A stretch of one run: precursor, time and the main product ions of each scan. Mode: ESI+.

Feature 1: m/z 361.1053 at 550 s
# intense
167.070
# moderate
83.048 168.071
# faint
79.054 93.070 105.065 121.062 125.061 149.058 163.077 169.085 191.071 265.145

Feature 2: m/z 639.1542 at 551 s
# intense
207.066
# moderate
313.074 379.082
# faint
147.038 175.034 177.128 208.064 271.066 314.078 379.138 380.150 415.111 621.149

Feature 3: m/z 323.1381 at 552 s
# intense
83.050
# moderate
107.084 137.022 149.092
# faint
79.054 91.056 105.071 119.088 123.041 125.091 131.087 135.081 153.091 161.067 163.077 167.064 177.137 179.069 191.074 199.112 207.066 245.120

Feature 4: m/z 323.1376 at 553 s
# intense
83.050
# moderate
137.025 245.119
# faint
79.055 91.052 105.070 107.084 111.043 117.066 119.083 131.088 133.067 143.091 145.067 149.097 153.087 157.099 159.081 171.112 173.131 191.068 203.106

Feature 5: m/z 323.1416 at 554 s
# intense
83.049
# moderate
245.115
# faint
84.051 105.069 117.075 119.088 131.087 133.101 137.025 145.064 147.082 149.097 153.090 157.102 159.116 171.120 191.063 199.112 203.114 217.117 217.149 227.105

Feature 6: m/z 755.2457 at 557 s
# intense
207.066
# moderate
151.073 177.091 351.130 353.138 369.124 370.128
# faint
208.069 225.062 231.076 233.081 321.109 335.119 352.120 352.156 354.150 371.145 371.217 385.116 411.124 439.145 497.734

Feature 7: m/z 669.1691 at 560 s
# intense
207.064 343.079
# moderate
208.065 409.089
# faint
119.049 175.056 339.123 344.087 367.089 369.109 410.102 410.190 427.116 445.138 446.112 463.128 634.050 651.164 652.254

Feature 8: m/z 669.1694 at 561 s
# intense
207.066 343.082
# moderate
344.077 409.092 445.118
# faint
171.055 175.038 208.072 367.075 368.107 410.093 427.107 427.160 436.306 446.123 463.121 651.175 651.289 652.210

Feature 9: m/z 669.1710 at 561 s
# intense
207.065
# moderate
343.082 409.092
# faint
119.049 175.034 208.068 344.089 344.148 367.079 368.098 410.097 427.107 445.113 446.111 463.123 651.160 652.224

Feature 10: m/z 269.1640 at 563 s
# intense
83.048
# moderate
93.071 107.087
# faint
69.032 69.054 79.053 81.069 84.051 96.083 105.069 109.098 117.075 119.083 121.103 131.086 135.079 135.121 149.097 165.104 169.084 177.091 185.098

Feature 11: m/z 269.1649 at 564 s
# intense
83.049
# moderate
93.070 107.087 149.097
# faint
69.032 69.068 79.053 81.068 91.057 105.068 107.052 109.066 109.102 123.103 135.082 137.095 150.101 153.091 169.085 177.091 189.172 195.101

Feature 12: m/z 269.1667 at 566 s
# intense
83.049
# moderate
93.070 107.087 149.096
# faint
67.054 69.035 79.054 81.068 91.055 95.085 105.071 109.065 109.101 111.042 119.083 131.087 135.081 136.083 153.087 159.077 169.084 177.090

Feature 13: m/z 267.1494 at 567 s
# intense
83.049
# moderate
107.086
# faint
67.054 79.055 81.070 93.070 105.069 109.101 119.084 121.100 135.078 135.109 147.081 149.098 175.063 203.138 249.149

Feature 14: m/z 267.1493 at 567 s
# intense
83.048
# faint
69.068 79.057 81.068 84.051 85.066 91.052 93.068 95.086 107.086 111.045 117.066 121.102 135.079 147.076 149.094 161.096 177.086 187.173 189.130 203.140 249.147

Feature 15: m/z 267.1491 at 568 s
# intense
83.049
# faint
79.056 81.071 84.051 85.065 91.055 93.071 105.070 107.085 109.066 111.047 121.102 123.090 131.086 135.082 147.079 149.095 161.104 165.101 169.081 177.090 249.150

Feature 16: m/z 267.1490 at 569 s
# intense
83.049
# faint
69.070 79.056 81.070 84.051 85.065 93.069 95.086 105.073 107.086 108.044 111.043 119.084 121.097 147.081 147.123 149.096 249.156

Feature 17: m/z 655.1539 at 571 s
# intense
207.066
# moderate
208.077 329.068
# faint
175.044 249.153 287.051 312.055 330.084 331.086 449.110

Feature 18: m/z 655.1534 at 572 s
# intense
207.066
# moderate
329.063 655.162
# faint
91.062 175.035 208.067 209.085 287.048 311.074 330.068 331.091 394.065 431.104 449.103 637.153 638.116

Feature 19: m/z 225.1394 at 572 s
# intense
83.049
# faint
79.059 81.075 84.056 109.066 127.074

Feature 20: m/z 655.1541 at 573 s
# intense
207.066
# moderate
329.065 655.156
# faint
175.032 208.068 330.059 331.087 431.095 449.106

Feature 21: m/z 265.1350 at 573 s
# intense
83.049
# moderate
125.062 167.072
# faint
79.051 81.069 84.051 85.064 105.069 109.102 117.070 119.085 121.063 122.081 149.063 151.073 159.115 168.075

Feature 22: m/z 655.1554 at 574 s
# intense
207.067
# moderate
208.069 329.067 655.163
# faint
147.040 175.043 311.132 330.077 395.111 431.088 449.108 449.197 637.165

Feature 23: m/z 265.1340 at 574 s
# intense
83.049
# moderate
125.060 167.071
# faint
79.054 81.068 85.066 91.054 93.073 95.090 107.049 121.064 126.060 137.093 143.097 149.062

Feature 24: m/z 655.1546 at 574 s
# intense
207.066
# moderate
329.068
# faint
175.041 208.069 330.074 330.135 449.126 637.141

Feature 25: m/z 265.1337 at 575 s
# intense
83.049
# moderate
121.065 125.059 167.070
# faint
77.038 79.055 81.069 84.052 93.071 107.048 149.061 168.074

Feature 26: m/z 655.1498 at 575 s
# intense
207.064
# moderate
329.065
# faint
175.038 208.066 268.224 311.073 330.069 431.091 432.117 449.110 637.146

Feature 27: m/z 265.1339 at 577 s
# intense
83.049
# moderate
79.054 121.064 125.059 167.070
# faint
84.052 93.070 107.049 149.059

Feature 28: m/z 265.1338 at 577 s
# intense
83.049
# moderate
79.054 121.065 125.059 167.070
# faint
84.052 93.070 107.049 149.059 168.071

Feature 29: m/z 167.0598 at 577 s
# intense
77.038 79.055
# moderate
83.049 91.054 93.069 95.049 107.049
# faint
53.037 67.053 69.031 78.042 80.055 81.032 81.068 92.055 93.118 97.065 103.051 105.043 108.057 121.062 125.059

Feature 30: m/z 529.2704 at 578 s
# intense
167.070
# moderate
83.049 265.144
# faint
168.073 266.147

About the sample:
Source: Eremophila pterocarpa
Acquired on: micrOTOF-Q II
Study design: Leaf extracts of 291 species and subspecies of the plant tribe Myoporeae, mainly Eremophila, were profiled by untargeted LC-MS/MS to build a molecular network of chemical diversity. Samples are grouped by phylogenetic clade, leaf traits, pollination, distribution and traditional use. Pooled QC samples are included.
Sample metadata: setting: eremean; material: leaf extract; phylogenetic clade: h10
Data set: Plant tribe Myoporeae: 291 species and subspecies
